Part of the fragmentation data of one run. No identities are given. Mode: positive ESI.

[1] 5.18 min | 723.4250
m/z = 161.135 181.848 231.169 243.206 253.192 254.202 326.260 336.124 337.240 355.118 355.264 356.269 373.272 389.270 390.279 392.172 408.312 411.251 412.257 412.343 413.267 414.271 429.255 446.228 545.298 547.265 579.536 721.428
RelativeIntensity = 3 4 3 3 3 3 3 3 12 3 6 3 7 3 6 3 10 100 23 3 35 11 4 3 3 4 3 18

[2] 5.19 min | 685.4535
m/z = 133.105 135.121 149.126 159.116 176.148 185.128 186.132 193.119 202.799 227.179 231.193 234.932 239.174 241.196 255.102 262.191 283.189 337.260 338.265 340.221 355.263 356.264 357.159 358.155 373.236 373.275 374.275 555.314
RelativeIntensity = 9 5 6 6 5 9 5 5 6 13 6 5 6 10 6 6 6 25 6 5 100 31 6 5 9 64 14 5

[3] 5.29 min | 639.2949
m/z = 89.059 105.075 117.073 131.085 133.103 145.100 157.105 198.109 199.148 200.147 257.190 259.167 275.204 319.185 401.246 472.143 519.254 521.235 559.273 560.274 561.289 579.226 579.277 580.278 581.258 582.255 636.406 637.365
RelativeIntensity = 13 15 18 16 15 36 23 15 100 19 16 27 18 17 13 14 14 18 22 13 18 12 59 14 39 24 19 12

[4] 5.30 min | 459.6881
m/z = 98.985 107.091 131.067 137.094 165.091 189.127 190.072 197.116 225.130 226.153 265.179 292.097 297.120 300.281 304.100 306.078 307.095 320.090 321.105 323.101 325.156 325.206 336.124 337.138 420.157 421.158 441.359 451.228
RelativeIntensity = 9 12 8 9 17 10 9 8 9 11 15 24 26 8 26 19 11 33 32 9 8 18 100 26 9 9 8 10

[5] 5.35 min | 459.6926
m/z = 145.101 165.093 185.124 204.080 207.136 209.113 215.177 245.194 263.201 269.131 278.077 281.213 292.096 293.103 297.123 298.122 299.138 304.097 306.077 316.163 320.095 321.096 322.129 336.123 337.130 339.132 391.112 395.128
RelativeIntensity = 6 6 5 5 5 9 6 5 7 9 11 5 16 8 30 11 5 9 7 6 12 13 6 100 28 6 6 5

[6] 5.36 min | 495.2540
m/z = 94.074 119.085 121.102 127.072 147.116 166.915 175.147 215.181 218.095 225.129 235.135 235.171 295.188 321.095 322.651 355.208 355.256 375.214 385.115 387.162 415.246 416.241 435.241 437.213 442.191 448.150 493.242 495.257
RelativeIntensity = 6 6 7 6 13 6 24 6 6 9 7 18 7 7 7 9 7 10 6 7 10 7 16 15 8 9 15 100

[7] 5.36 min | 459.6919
m/z = 83.051 125.136 137.134 164.151 173.132 174.101 182.100 193.155 195.092 264.100 269.141 269.178 278.080 279.221 292.097 297.120 305.102 319.090 320.090 320.175 321.046 321.097 322.099 336.123 337.133 346.196 441.317 457.351
RelativeIntensity = 7 7 9 7 7 7 8 7 7 8 9 8 18 8 34 25 8 10 23 9 8 20 10 100 17 8 7 9

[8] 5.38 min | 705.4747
m/z = 93.069 134.088 169.110 177.166 178.121 195.139 199.150 207.140 221.150 225.160 227.186 228.941 229.158 247.167 337.253 339.273 355.262 356.272 357.152 357.279 358.284 360.281 365.055 371.171 373.273 374.278 375.284 702.391
RelativeIntensity = 8 6 11 6 7 10 10 7 8 12 7 7 10 14 17 10 60 14 7 100 43 7 8 11 34 10 15 9

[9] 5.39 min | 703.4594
m/z = 111.080 133.100 145.104 147.116 151.125 170.106 183.116 190.175 191.142 211.153 213.163 226.169 241.161 269.217 281.192 285.223 299.147 309.199 313.188 337.253 338.257 355.265 356.267 357.283 358.284 373.276 374.281 664.026
RelativeIntensity = 4 5 5 7 6 4 7 5 4 6 10 4 5 6 9 17 5 5 5 34 5 100 27 27 9 83 16 5

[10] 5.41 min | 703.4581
m/z = 119.088 131.086 133.099 135.116 159.120 173.135 185.129 191.084 195.143 227.173 235.170 247.171 255.172 279.217 285.183 299.205 319.238 328.824 337.251 338.264 355.263 356.264 357.278 358.289 373.273 374.282 375.286 578.289
RelativeIntensity = 6 8 7 8 7 6 5 5 6 10 11 10 6 5 12 9 5 6 38 8 100 33 17 10 72 23 5 5

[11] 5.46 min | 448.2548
m/z = 103.853 117.040 132.011 133.030 147.116 161.136 173.131 192.029 222.976 223.108 223.166 237.979 277.002 341.178 371.239 383.167 385.103 391.201 401.165 402.174 408.139 409.483 419.177 420.185 421.126 425.180 444.148 448.252
RelativeIntensity = 9 8 16 8 9 9 10 8 15 8 9 8 12 9 9 9 8 10 25 8 8 9 25 10 8 12 8 100

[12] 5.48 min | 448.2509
m/z = 79.057 81.070 99.081 107.086 116.069 132.012 159.118 173.129 197.129 222.977 231.177 239.183 240.981 243.113 327.224 351.161 371.249 391.211 401.177 402.168 402.252 403.247 419.178 420.188 426.144 430.521 437.186 448.255
RelativeIntensity = 11 9 9 9 11 25 10 11 10 11 10 8 13 11 9 9 10 15 19 9 11 10 14 11 9 12 13 100

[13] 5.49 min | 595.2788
m/z = 87.045 115.041 129.070 130.086 169.018 175.143 187.010 188.154 229.140 232.958 238.109 243.208 257.180 319.145 357.210 376.240 415.207 416.216 417.228 419.228 430.715 455.304 494.274 515.268 535.235 592.381 593.282 595.274
RelativeIntensity = 13 8 13 9 10 11 8 9 8 12 8 10 8 13 8 9 13 8 12 9 16 12 9 9 8 17 13 100

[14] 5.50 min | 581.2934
m/z = 119.087 121.100 124.067 129.071 133.103 145.100 147.117 159.115 160.119 171.137 201.164 261.186 291.244 321.216 321.250 341.205 381.225 401.234 403.212 461.245 463.227 464.242 501.262 502.269 519.246 521.282 523.252 581.291
RelativeIntensity = 26 26 7 8 12 22 7 16 8 17 36 38 7 10 10 9 12 9 12 28 15 14 19 14 7 11 46 100

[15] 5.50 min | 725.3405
m/z = 96.053 119.087 133.090 155.067 157.104 171.116 181.101 227.186 269.217 285.183 285.690 286.187 310.228 343.220 345.238 395.202 423.202 425.236 426.238 427.209 547.291 605.220 605.284 630.533 665.312 666.315 667.291 725.338
RelativeIntensity = 9 9 8 20 9 15 15 9 9 11 10 14 9 9 12 10 9 16 11 11 9 9 26 10 30 16 23 100

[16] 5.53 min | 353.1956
m/z = 81.071 83.012 91.056 95.083 119.088 125.022 131.095 151.147 157.101 165.076 180.951 211.170 214.170 235.165 248.742 258.145 273.255 291.199 293.168 294.184 295.190 310.004 313.183 331.194 333.190 351.214 353.195
RelativeIntensity = 8 8 10 15 15 6 8 6 8 7 6 5 6 7 9 8 6 7 8 10 6 7 17 9 7 16 100

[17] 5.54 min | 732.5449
m/z = 117.092 131.072 142.075 147.117 175.112 183.111 197.137 200.833 209.119 210.140 218.099 233.188 234.797 269.190 324.797 339.239 353.187 367.269 383.156 407.240 431.263 468.140 491.288 563.367 619.317 729.126 729.430 732.541
RelativeIntensity = 100 92 41 92 42 53 59 44 41 61 44 72 47 47 41 47 52 47 44 44 41 48 50 53 45 41 39 91

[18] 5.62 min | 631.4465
m/z = 89.060 133.087 177.113 199.170 200.173 463.253 613.415 614.419 631.448
RelativeIntensity = 5 7 3 100 12 2 11 5 15

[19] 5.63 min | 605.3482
m/z = 93.068 146.097 159.071 174.132 175.098 175.147 177.108 208.139 232.139 233.170 275.105 277.130 290.130 319.127 363.212 371.124 385.226 407.190 408.193 429.255 451.214 503.316 547.345 548.350 586.353 602.348 603.434 605.351
RelativeIntensity = 1 1 2 1 2 1 2 2 4 1 1 2 2 2 1 1 2 2 2 2 3 3 10 4 2 2 1 100

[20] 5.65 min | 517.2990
m/z = 85.025 107.088 133.086 135.127 173.131 184.072 189.045 199.133 199.169 209.165 211.131 227.212 230.143 243.146 275.158 276.205 281.176 305.025 335.217 363.172 379.232 386.182 402.184 425.763 455.291 459.295 515.341 517.298
RelativeIntensity = 2 2 2 2 3 11 2 2 3 3 3 3 3 3 3 3 2 2 3 4 3 2 2 3 3 9 5 100

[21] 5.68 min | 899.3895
m/z = 90.057 95.085 127.073 133.094 153.071 159.123 161.065 169.100 177.076 197.133 205.109 215.141 293.192 337.216 398.225 412.258 438.748 439.222 456.264 526.241 719.317 825.568 838.394 839.366 840.356 896.442 897.408 899.385
RelativeIntensity = 10 10 12 26 14 13 10 21 13 19 18 10 11 23 11 11 11 11 10 11 20 12 10 51 18 12 29 100

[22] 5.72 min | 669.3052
m/z = 95.087 144.091 145.104 149.098 155.071 161.141 171.118 171.138 185.135 199.167 227.179 228.183 287.198 353.256 369.207 370.175 429.226 430.159 487.265 489.250 548.303 549.273 607.315 609.291 609.331 610.323 667.326 669.310
RelativeIntensity = 6 5 7 6 5 4 7 4 5 6 24 4 5 4 6 5 6 4 9 9 5 17 12 26 7 10 45 100

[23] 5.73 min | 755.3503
m/z = 81.033 124.077 133.087 155.071 160.126 221.134 274.175 313.222 329.243 337.125 437.249 455.236 573.290 575.320 576.281 633.313 633.351 635.302 636.309 693.347 694.345 695.327 697.327 751.356 752.388 753.365 753.516 755.346
RelativeIntensity = 6 6 8 6 6 8 6 12 7 6 7 15 12 7 8 8 6 9 15 12 10 28 10 7 9 40 7 100

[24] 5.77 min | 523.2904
m/z = 81.069 105.069 119.086 147.120 171.070 203.180 204.183 262.230 323.169 323.267 343.224 345.180 345.201 358.192 403.244 404.249 405.218 405.257 406.231 443.338 463.265 464.269 465.230 466.250 473.169 520.322 521.362 523.287
RelativeIntensity = 15 10 11 14 8 47 18 9 9 10 22 11 11 11 39 22 11 11 25 9 48 17 9 19 10 11 14 100

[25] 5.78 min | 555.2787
m/z = 89.059 101.057 109.098 119.085 131.070 133.086 149.097 152.117 167.079 177.128 188.147 199.091 208.105 243.150 251.120 309.182 317.158 375.210 378.248 398.243 417.075 423.329 495.251 503.181 536.327 553.296 553.340 555.278
RelativeIntensity = 11 8 9 8 8 9 8 8 11 13 8 8 10 13 11 9 9 10 9 9 12 11 27 9 8 14 14 100

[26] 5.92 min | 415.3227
m/z = 81.068 85.101 97.063 107.085 108.089 126.131 131.084 135.116 139.079 145.101 161.131 165.087 171.113 172.132 175.140 177.127 177.165 180.180 183.123 185.088 223.140 251.187 285.194 297.229 397.307 398.283 398.316 415.323
RelativeIntensity = 12 5 6 10 7 6 5 9 6 9 13 8 6 8 6 9 11 6 6 6 8 6 8 8 13 6 8 100

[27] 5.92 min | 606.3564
m/z = 81.069 95.083 117.067 119.090 121.103 133.103 145.098 147.116 148.121 173.133 187.147 229.198 243.150 271.213 289.215 307.222 407.279 409.254 469.284 489.247 491.261 529.292 547.288 551.297 561.312 603.403 603.723 604.418
RelativeIntensity = 48 22 24 31 37 56 20 46 38 55 23 86 28 23 53 33 31 21 32 21 22 70 22 23 21 96 25 100

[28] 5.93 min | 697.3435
m/z = 109.101 117.074 133.097 141.948 187.149 259.074 310.217 359.983 381.241 455.172 457.252 515.292 517.275 575.320 576.281 577.304 583.236 604.343 635.331 636.322 637.318 638.301 638.343 693.440 694.344 694.445 695.364 697.347
RelativeIntensity = 18 10 14 11 16 12 12 10 11 11 12 22 20 15 10 13 12 15 22 11 56 12 18 28 12 58 100 82

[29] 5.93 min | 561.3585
m/z = 89.058 99.081 124.083 133.084 133.103 140.069 144.076 161.094 173.131 189.115 189.166 206.166 213.185 214.166 215.188 218.781 242.190 255.181 282.170 287.143 287.168 355.268 429.299 509.840 522.280 547.403 558.370 561.367
RelativeIntensity = 6 6 5 10 4 7 7 5 9 5 11 7 6 6 5 8 5 4 6 5 5 5 5 6 5 8 21 100

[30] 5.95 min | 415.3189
m/z = 95.085 109.101 121.103 125.131 133.098 135.113 143.081 146.060 157.102 159.119 162.095 177.164 203.184 211.156 231.057 234.183 243.122 261.221 285.131 301.249 339.279 355.285 363.207 373.268 397.309 398.317 413.318 415.320
RelativeIntensity = 14 8 8 8 9 8 7 7 10 17 8 8 8 6 7 8 7 10 7 8 8 7 6 9 14 6 10 100

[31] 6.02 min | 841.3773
m/z = 129.073 143.083 157.101 169.096 173.091 175.150 183.113 220.107 279.214 280.213 339.217 340.212 340.234 437.267 481.258 541.271 576.334 605.454 661.309 721.333 760.375 779.387 781.361 782.368 837.391 838.469 839.412 841.385
RelativeIntensity = 7 15 9 9 7 9 7 7 34 13 7 7 7 7 13 9 8 8 8 7 7 10 21 20 9 12 54 100

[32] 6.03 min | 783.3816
m/z = 119.087 152.058 173.136 177.116 185.132 187.146 211.139 221.117 298.172 423.248 426.158 427.356 483.266 486.320 542.311 543.292 646.445 659.350 663.324 719.356 721.373 723.385 724.369 757.356 779.387 780.451 781.403 783.389
RelativeIntensity = 22 11 12 19 17 11 11 11 12 18 15 13 17 15 16 34 12 18 21 13 31 19 12 15 17 14 100 81

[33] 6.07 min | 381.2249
m/z = 81.069 83.010 85.099 127.040 135.080 149.096 163.117 185.024 194.081 218.089 246.239 247.203 261.179 287.182 303.237 317.182 319.187 321.174 321.205 333.144 341.216 343.217 359.229 362.974 363.320 364.288 379.246 381.223
RelativeIntensity = 8 5 5 4 4 4 5 4 6 5 5 4 7 5 4 4 10 9 21 3 10 5 11 7 6 4 5 100

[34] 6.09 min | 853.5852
m/z = 159.070 171.128 177.110 225.133 316.231 364.199 385.187 387.179 494.331 521.296 570.935 613.322 664.370 681.895 728.444 735.400 793.395 795.402 813.365 820.064 846.016 848.488 849.643 850.366 850.536 850.848 851.426 853.582
RelativeIntensity = 3 3 4 3 3 3 3 3 3 4 3 3 3 3 3 3 3 3 3 3 3 4 3 3 3 3 4 100

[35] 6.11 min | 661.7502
m/z = 87.042 89.061 102.070 117.097 133.087 146.091 155.100 165.092 166.092 168.105 177.112 190.121 199.125 209.119 221.135 243.149 247.208 279.836 280.172 281.167 291.234 321.243 332.876 333.206 407.207 451.229 659.393 659.915
RelativeIntensity = 23 100 26 14 93 20 15 17 25 14 66 27 16 13 29 14 27 21 16 12 33 12 12 13 16 11 20 13

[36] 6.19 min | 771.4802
m/z = 85.101 87.043 89.061 121.065 124.081 131.071 133.086 134.091 177.113 221.137 227.201 228.205 243.156 247.205 265.162 291.232 309.191 359.281 407.202 768.982 769.489
RelativeIntensity = 3 2 14 3 3 3 21 3 9 7 100 10 2 6 5 6 3 3 2 29 28

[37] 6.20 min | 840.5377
m/z = 227.202 228.205 639.358 836.583 837.503 837.998 838.503 840.538
RelativeIntensity = 3 3 2 2 5 5 3 100

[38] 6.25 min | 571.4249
m/z = 89.060 133.086 177.112 227.201 228.204 553.396 554.399 571.426
RelativeIntensity = 6 5 2 100 14 13 4 9

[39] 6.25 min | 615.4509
m/z = 89.060 133.086 177.113 227.201 228.205 597.421 598.424 615.451
RelativeIntensity = 5 6 3 100 15 17 6 19

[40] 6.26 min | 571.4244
m/z = 89.060 133.086 227.201 228.204 553.394 554.399 571.424
RelativeIntensity = 4 4 100 13 15 4 8

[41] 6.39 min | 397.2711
m/z = 85.097 87.049 99.038 121.053 129.058 133.096 147.116 148.042 155.064 177.091 207.138 219.158 255.160 271.148 272.157 277.193 281.236 289.106 291.236 353.351 361.202 386.266 395.239 397.269
RelativeIntensity = 4 6 4 5 3 6 7 4 4 5 3 4 5 14 6 4 3 3 3 9 4 6 7 100

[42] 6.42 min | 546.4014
m/z = 85.103 87.043 89.059 91.054 103.041 121.100 133.086 147.083 147.115 175.099 177.113 221.145 231.211 245.191 247.206 291.235 311.201 403.228 411.282 471.303 529.372 530.377 538.842 543.393 544.338 544.369 544.404 546.398
RelativeIntensity = 10 12 41 10 17 10 34 10 12 13 22 18 34 13 19 46 13 24 15 13 91 33 12 16 11 12 16 100

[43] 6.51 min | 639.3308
m/z = 117.073 133.084 144.076 145.103 146.104 175.149 177.112 178.159 187.150 232.123 233.203 257.227 258.232 291.230 317.251 399.253 407.201 459.277 517.309 519.293 520.301 577.330 579.317 580.323 581.324 636.378 637.351 639.336
RelativeIntensity = 3 4 4 4 3 3 4 3 6 4 4 8 4 3 3 11 3 10 7 17 9 4 22 10 3 3 17 100

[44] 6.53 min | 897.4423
m/z = 133.102 161.097 170.106 175.150 177.114 180.090 477.298 597.343 655.381 657.360 717.321 717.385 763.948 775.425 777.410 778.405 835.427 836.451 837.420 838.441 839.461 840.443 893.573 894.478 894.545 895.362 895.472 897.448
RelativeIntensity = 4 5 4 4 5 3 4 7 4 9 4 17 3 4 16 5 7 7 16 9 4 3 9 4 7 3 31 100

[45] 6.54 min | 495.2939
m/z = 85.097 89.061 115.039 123.119 140.114 170.094 175.129 199.238 203.146 207.096 224.185 233.230 262.161 270.142 281.134 301.262 375.253 376.242 391.278 435.269 436.273 479.341 492.293 492.318 492.804 493.203 493.303 495.291
RelativeIntensity = 6 8 6 8 6 8 6 9 8 6 9 6 7 9 6 8 22 7 6 15 14 8 12 15 9 6 6 100

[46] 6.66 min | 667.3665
m/z = 133.095 149.131 150.001 165.137 187.149 199.093 227.198 253.217 255.233 262.194 307.265 425.300 427.292 487.301 488.301 530.805 545.344 547.317 547.354 548.333 605.362 607.344 608.353 663.379 664.375 665.331 665.389 667.366
RelativeIntensity = 6 5 4 4 5 5 6 5 4 4 5 6 9 16 8 4 7 15 6 8 7 28 15 4 14 6 28 100

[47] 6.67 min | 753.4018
m/z = 133.083 144.080 164.155 175.152 177.101 209.188 221.142 311.269 321.241 325.272 326.281 453.300 514.324 573.340 633.364 634.363 691.443 693.386 694.386 706.351 727.117 749.467 750.350 750.466 751.427 751.472 751.830 753.402
RelativeIntensity = 7 5 5 6 5 5 7 5 6 7 6 9 9 12 9 9 6 42 17 5 6 39 5 41 25 23 6 100

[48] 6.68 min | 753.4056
m/z = 89.061 177.112 222.108 227.198 247.178 310.165 311.269 414.242 453.288 511.336 513.323 533.025 573.346 575.350 633.378 634.383 672.078 691.412 693.380 694.378 739.540 749.466 750.407 750.466 751.435 751.528 751.787 753.403
RelativeIntensity = 7 6 5 4 4 5 7 4 6 9 9 4 9 6 6 4 4 15 18 9 4 56 13 34 28 15 6 100

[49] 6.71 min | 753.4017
m/z = 89.059 147.116 157.122 159.118 241.193 317.169 376.951 392.298 393.274 453.299 511.349 513.320 571.313 573.342 574.347 631.394 633.381 634.366 691.405 693.384 694.375 749.405 749.467 750.417 750.475 751.424 751.479 753.404
RelativeIntensity = 4 4 5 3 4 4 4 4 4 9 4 10 4 11 4 5 8 6 4 14 10 4 10 4 9 23 12 100

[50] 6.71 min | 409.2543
m/z = 81.074 83.047 85.105 86.096 123.043 149.132 151.153 168.139 218.946 231.105 231.213 271.158 289.208 289.247 295.156 307.213 321.005 349.240 350.243 357.285 375.230 391.327 393.252 407.284 409.256
RelativeIntensity = 10 9 6 5 4 4 5 6 6 5 4 5 4 4 5 5 7 19 4 4 4 3 5 4 100

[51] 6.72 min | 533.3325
m/z = 85.102 87.109 89.059 95.086 105.069 117.058 123.084 124.081 133.088 166.094 177.111 188.105 199.127 210.117 221.149 227.204 254.147 255.233 256.236 266.176 284.181 337.230 349.175 353.306 417.236 530.307 531.385 533.330
RelativeIntensity = 4 2 7 4 3 3 3 3 6 3 7 5 6 2 5 18 4 36 11 3 4 7 3 3 4 5 44 100

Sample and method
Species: Homo sapiens
Acquired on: maXis impact HD
Extract: 90% ethanol-water
Method: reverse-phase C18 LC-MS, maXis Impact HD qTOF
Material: stool (fecal swab)
Title: American Gut Phase 1 - Metabolomics
MassIVE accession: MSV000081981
